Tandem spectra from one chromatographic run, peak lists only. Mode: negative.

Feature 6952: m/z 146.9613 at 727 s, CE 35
61.988 999

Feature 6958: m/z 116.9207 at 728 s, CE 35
73.029 68
83.052 24
99.925 999
100.925 42

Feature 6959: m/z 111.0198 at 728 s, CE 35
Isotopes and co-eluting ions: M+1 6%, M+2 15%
78.959 247
79.957 999
111.020 441

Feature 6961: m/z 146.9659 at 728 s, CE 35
61.988 999

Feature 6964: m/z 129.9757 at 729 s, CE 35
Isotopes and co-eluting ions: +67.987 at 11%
61.988 999

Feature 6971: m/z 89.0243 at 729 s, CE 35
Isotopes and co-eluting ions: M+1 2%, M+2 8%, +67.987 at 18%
54.150 221
64.207 222
80.809 219
89.024 999

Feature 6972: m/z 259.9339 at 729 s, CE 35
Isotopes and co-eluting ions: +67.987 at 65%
57.927 43
61.988 999
81.052 54
127.136 55
146.932 45
146.961 75
157.137 52
163.951 165
191.946 317

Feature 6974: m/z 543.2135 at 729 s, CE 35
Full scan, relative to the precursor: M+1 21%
61.988 67
78.959 170
107.920 41
152.995 999
174.955 43
191.946 78
203.200 41
253.217 96
262.203 48
264.035 43
407.220 126
533.105 40
543.212 503

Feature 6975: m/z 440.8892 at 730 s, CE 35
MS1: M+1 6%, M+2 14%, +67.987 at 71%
102.107 43
146.961 446
174.956 999
195.051 45
201.763 52
304.914 530
311.169 52
355.222 48

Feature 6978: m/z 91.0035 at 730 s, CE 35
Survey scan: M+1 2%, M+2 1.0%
58.136 999
64.443 721
68.818 713
72.981 821
83.390 743
83.663 866

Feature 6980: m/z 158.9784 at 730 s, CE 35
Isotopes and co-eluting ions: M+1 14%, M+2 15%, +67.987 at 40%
53.037 60
60.981 83
68.995 133
86.993 146
102.988 999
130.983 769

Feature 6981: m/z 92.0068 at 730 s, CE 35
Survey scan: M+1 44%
61.810 754
70.344 999
73.735 773

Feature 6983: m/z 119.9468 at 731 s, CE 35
61.988 999
68.008 42
81.924 41
90.963 41

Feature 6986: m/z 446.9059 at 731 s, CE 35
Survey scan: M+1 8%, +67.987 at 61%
98.089 24
119.134 24
135.938 28
146.961 283
158.978 49
159.134 26
174.956 999
183.823 25
242.943 260
275.859 26
311.169 67
359.415 27

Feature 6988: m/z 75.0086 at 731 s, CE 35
50.122 406
55.119 395
56.640 364
63.699 392
66.131 373
70.313 400
71.241 389
75.008 999

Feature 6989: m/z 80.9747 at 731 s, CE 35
51.079 984
53.083 844
56.699 800
61.422 999
73.261 865
74.412 886
78.059 850

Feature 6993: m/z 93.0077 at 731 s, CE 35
50.471 972
51.051 819
56.190 957
56.421 810
61.443 999
63.200 703
64.194 815
74.560 777
81.139 886
82.959 882

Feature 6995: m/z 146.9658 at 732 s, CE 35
61.988 999

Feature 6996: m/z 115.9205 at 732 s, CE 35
52.061 59
89.076 66
99.926 999
108.064 73
115.920 696

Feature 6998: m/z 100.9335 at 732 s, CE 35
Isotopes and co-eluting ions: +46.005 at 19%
66.286 999
81.327 948
82.958 996

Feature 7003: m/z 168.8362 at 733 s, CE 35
89.971 432
99.039 409
130.893 473
154.117 420
168.836 999

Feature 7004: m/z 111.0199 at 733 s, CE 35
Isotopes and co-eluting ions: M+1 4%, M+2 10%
78.959 613
79.957 999
80.116 497
105.130 466
111.020 886

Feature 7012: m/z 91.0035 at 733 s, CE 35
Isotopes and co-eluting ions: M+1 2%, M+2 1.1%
51.969 982
60.700 999
63.453 939
73.570 895
74.613 879

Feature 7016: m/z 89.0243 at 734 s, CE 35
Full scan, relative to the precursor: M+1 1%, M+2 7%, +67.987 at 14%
57.937 207
59.938 228
73.095 226
78.079 217
80.916 187
89.024 999

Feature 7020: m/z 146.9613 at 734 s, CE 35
61.988 999

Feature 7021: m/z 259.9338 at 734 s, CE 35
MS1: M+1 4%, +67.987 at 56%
61.988 999
110.967 55
163.951 148
191.946 304
248.892 70

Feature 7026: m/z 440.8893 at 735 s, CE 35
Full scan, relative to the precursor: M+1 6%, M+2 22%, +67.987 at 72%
61.988 64
146.961 332
174.956 999
304.914 571
439.279 63

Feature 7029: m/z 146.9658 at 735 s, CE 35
61.988 999

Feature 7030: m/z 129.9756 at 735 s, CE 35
61.988 999

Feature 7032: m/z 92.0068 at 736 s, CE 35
50.601 824
57.985 863
59.028 830
65.367 917
66.817 999
66.984 800
71.659 850
87.623 911

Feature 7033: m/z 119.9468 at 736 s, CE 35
61.366 56
61.988 999
75.829 47
78.189 52
82.697 50
100.078 50

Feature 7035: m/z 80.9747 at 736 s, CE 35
59.143 999
63.286 941
64.989 969
69.642 899
72.049 880

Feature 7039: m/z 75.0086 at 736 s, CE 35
52.665 353
56.377 363
68.009 316
75.008 999

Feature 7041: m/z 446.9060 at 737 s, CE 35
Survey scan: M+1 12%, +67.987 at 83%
56.058 35
61.988 33
118.966 31
146.961 362
158.978 64
174.956 999
242.944 219
268.151 35
282.886 36
441.055 38

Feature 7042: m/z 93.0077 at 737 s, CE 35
57.539 889
69.265 999

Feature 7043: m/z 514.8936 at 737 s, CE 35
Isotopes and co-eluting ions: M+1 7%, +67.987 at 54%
64.035 35
86.872 39
92.038 40
146.961 219
174.956 999
228.165 43
242.943 349
276.216 35
295.304 39
305.806 37
310.930 109
376.987 39
422.842 34

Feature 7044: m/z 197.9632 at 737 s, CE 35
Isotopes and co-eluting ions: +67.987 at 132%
61.988 999
129.975 34
139.933 26
149.997 33

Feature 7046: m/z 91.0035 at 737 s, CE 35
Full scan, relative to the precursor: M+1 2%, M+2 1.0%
56.626 999
57.653 825
58.095 837
58.582 780
58.697 899
60.175 867
60.238 909
62.267 923
66.325 924
68.100 796

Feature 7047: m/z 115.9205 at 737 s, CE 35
88.048 91
97.931 116
99.925 999
115.920 639

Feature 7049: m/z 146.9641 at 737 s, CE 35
61.988 999

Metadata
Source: Vibrio cholerae
Acquired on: Thermo Fusion Orbitrap
Study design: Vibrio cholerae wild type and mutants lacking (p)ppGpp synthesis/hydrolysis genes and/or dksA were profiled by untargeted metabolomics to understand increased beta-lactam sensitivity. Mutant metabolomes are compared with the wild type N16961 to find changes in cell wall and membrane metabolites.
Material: bacterial cells
Method: rp neg
Strain: N16961 background
Sample: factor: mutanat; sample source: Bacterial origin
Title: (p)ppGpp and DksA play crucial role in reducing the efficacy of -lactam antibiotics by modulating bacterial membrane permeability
